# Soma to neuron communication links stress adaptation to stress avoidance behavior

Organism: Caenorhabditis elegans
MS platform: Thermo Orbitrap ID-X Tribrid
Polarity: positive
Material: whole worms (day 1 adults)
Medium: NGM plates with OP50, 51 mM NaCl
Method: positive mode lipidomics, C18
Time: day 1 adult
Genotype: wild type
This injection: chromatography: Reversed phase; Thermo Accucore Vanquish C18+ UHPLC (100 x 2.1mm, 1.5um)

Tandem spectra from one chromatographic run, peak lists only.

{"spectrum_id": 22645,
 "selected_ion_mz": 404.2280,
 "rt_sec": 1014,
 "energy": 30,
 "mz": [51.9072,60.0806,88.1121,103.9902],
 "h": [460,490,999,434]}

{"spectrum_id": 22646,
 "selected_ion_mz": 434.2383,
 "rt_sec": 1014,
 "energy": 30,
 "mz": [88.1116,99.0438,109.1056,326.1281],
 "h": [999,563,417,453]}

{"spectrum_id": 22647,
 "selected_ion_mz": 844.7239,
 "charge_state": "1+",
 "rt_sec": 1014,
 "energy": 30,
 "mz": [113.0592,126.0349,184.0732,185.0758,274.9025,745.6486],
 "h": [152,75,999,168,81,90]}

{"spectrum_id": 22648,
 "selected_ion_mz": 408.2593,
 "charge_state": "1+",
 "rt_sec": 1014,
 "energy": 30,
 "mz": [66.6015,88.9716,113.2990,122.7910,133.0868,338.5185],
 "h": [881,900,894,995,999,966]}

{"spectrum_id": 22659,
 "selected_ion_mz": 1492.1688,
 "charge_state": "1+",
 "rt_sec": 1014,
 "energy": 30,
 "mz": [184.0728,237.1347,291.0845,407.6564,422.1073,447.6630,591.5735,619.5677],
 "h": [470,191,169,190,182,233,855,999]}

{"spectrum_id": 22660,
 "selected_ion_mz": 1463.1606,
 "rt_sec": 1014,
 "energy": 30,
 "mz": [165.1948,184.0736,243.0176,325.2773,339.2892,591.5715,592.5766,790.2095,1289.1436],
 "h": [43,133,46,60,67,999,165,49,60]}

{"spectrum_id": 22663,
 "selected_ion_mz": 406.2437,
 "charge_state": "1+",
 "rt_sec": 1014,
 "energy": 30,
 "mz": [53.4137,57.0386,73.7065,88.1118,98.9334,148.6080,191.6553,294.6096],
 "h": [878,923,932,999,992,880,889,913]}

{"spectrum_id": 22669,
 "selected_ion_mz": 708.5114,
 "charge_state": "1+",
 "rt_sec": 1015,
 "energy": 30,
 "mz": [165.1335,269.0672,273.1099,439.2034,495.2678,551.3293,607.3906,608.4016,624.3635,663.4528],
 "h": [86,83,84,165,999,897,626,82,78,223]}

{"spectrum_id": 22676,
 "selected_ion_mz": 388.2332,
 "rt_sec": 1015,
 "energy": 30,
 "mz": [66.9795,88.1119,121.2937,140.2802,228.3051],
 "h": [175,999,219,220,202]}

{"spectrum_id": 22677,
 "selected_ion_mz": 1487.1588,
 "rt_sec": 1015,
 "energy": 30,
 "mz": [164.0087,256.0245,591.5767,711.5402,712.5281,754.5786,755.5685,1282.3738],
 "h": [907,333,999,705,597,955,559,362]}

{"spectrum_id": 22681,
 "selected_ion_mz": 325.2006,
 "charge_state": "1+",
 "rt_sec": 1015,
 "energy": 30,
 "mz": [62.5462,63.2476,63.3511,70.1496,170.8243,266.4576],
 "h": [961,958,941,999,981,989]}

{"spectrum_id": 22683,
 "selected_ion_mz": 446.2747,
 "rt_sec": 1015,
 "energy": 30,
 "mz": [72.5526,88.1121,97.5984,102.1279,128.6697,180.5036],
 "h": [239,999,241,282,299,225]}

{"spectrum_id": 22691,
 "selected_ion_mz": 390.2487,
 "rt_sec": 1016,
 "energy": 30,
 "mz": [71.0857,88.1120,149.0231,167.0335],
 "h": [106,107,999,87]}

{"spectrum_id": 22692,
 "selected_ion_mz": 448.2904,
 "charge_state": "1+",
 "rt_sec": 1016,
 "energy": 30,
 "mz": [52.3538,59.0602,61.5955,88.1119,101.7326,113.0604,197.3176],
 "h": [132,174,126,999,142,163,153]}

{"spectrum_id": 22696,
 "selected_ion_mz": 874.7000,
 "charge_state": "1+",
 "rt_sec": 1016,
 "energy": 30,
 "mz": [123.1934,184.0731,193.0528,195.5265,243.1077,308.4326,370.6148],
 "h": [193,999,212,190,242,201,196]}

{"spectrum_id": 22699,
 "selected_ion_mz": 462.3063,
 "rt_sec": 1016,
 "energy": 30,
 "mz": [52.9519,88.1121,102.1275,139.1392,308.2386,458.7703],
 "h": [480,990,999,489,484,597]}

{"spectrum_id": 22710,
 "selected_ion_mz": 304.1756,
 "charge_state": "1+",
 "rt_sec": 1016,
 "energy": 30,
 "mz": [51.2484,53.4895,58.7312,59.3747,60.2209,69.1942,90.8748],
 "h": [812,930,999,892,888,947,991]}

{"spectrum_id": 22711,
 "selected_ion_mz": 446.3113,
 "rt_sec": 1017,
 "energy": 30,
 "mz": [55.0790,59.0603,84.9814,88.1119,102.1276,297.1372,417.8001],
 "h": [260,593,284,999,567,369,289]}

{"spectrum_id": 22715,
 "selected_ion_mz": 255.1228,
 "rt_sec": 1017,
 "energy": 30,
 "mz": [51.9959,55.2846,62.5624,86.4532,97.5084,138.0474,138.4983],
 "h": [904,855,790,800,891,925,999]}

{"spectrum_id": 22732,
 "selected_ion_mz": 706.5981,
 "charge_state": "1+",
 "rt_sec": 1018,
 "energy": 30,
 "mz": [117.1591,495.2629,551.3329,565.5532],
 "h": [402,999,748,726]}

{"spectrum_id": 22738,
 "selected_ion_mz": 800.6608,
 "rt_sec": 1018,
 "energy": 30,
 "mz": [184.0733,250.2545,295.3445,479.3260,541.1627,617.5503,624.6602],
 "h": [999,111,46,43,51,60,43]}

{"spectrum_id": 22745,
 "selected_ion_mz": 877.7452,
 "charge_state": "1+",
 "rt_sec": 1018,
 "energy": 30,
 "mz": [184.0727,267.3051,268.2637,286.2771,351.2822,634.6123,652.6223],
 "h": [325,171,499,309,171,460,999]}

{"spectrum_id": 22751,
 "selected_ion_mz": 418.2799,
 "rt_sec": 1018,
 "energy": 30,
 "mz": [58.0413,59.0602,88.1121,137.0949,308.1018],
 "h": [329,385,999,270,294]}

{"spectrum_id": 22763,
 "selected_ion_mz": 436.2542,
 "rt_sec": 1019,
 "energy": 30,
 "mz": [71.0856,109.0653,131.1143,149.0233,167.0342,191.8543,196.0536,202.9243],
 "h": [134,59,48,999,226,69,72,56]}

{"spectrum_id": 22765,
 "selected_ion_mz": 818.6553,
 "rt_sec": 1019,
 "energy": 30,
 "mz": [86.0962,184.0733,185.0766],
 "h": [31,999,103]}

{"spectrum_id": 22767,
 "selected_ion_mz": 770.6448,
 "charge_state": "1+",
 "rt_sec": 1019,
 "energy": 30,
 "mz": [81.0700,88.9729,95.0862,109.1012,119.0842,133.1000,149.1324,152.0707,164.0092,170.0818,184.0738,226.1434,238.1440,294.2050,371.4209,770.6487],
 "h": [410,194,230,193,205,209,223,287,206,507,521,427,452,346,194,999]}

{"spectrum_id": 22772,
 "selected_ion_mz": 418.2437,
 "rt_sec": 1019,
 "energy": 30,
 "mz": [59.0604,88.1120,94.8746,114.9034,366.1928],
 "h": [745,999,567,694,661]}

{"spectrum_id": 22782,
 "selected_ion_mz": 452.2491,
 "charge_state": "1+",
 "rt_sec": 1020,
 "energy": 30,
 "mz": [53.9496,88.1125,89.0597,133.0854,239.1493,435.2385],
 "h": [512,486,750,999,669,599]}

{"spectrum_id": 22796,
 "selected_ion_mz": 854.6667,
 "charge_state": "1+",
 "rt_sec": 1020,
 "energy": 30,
 "mz": [94.9637,184.0730,854.6675],
 "h": [49,510,999]}

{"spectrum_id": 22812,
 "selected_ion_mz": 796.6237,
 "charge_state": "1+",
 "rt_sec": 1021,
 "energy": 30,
 "mz": [184.0735,259.7228,656.5997,658.0645],
 "h": [999,502,809,653]}
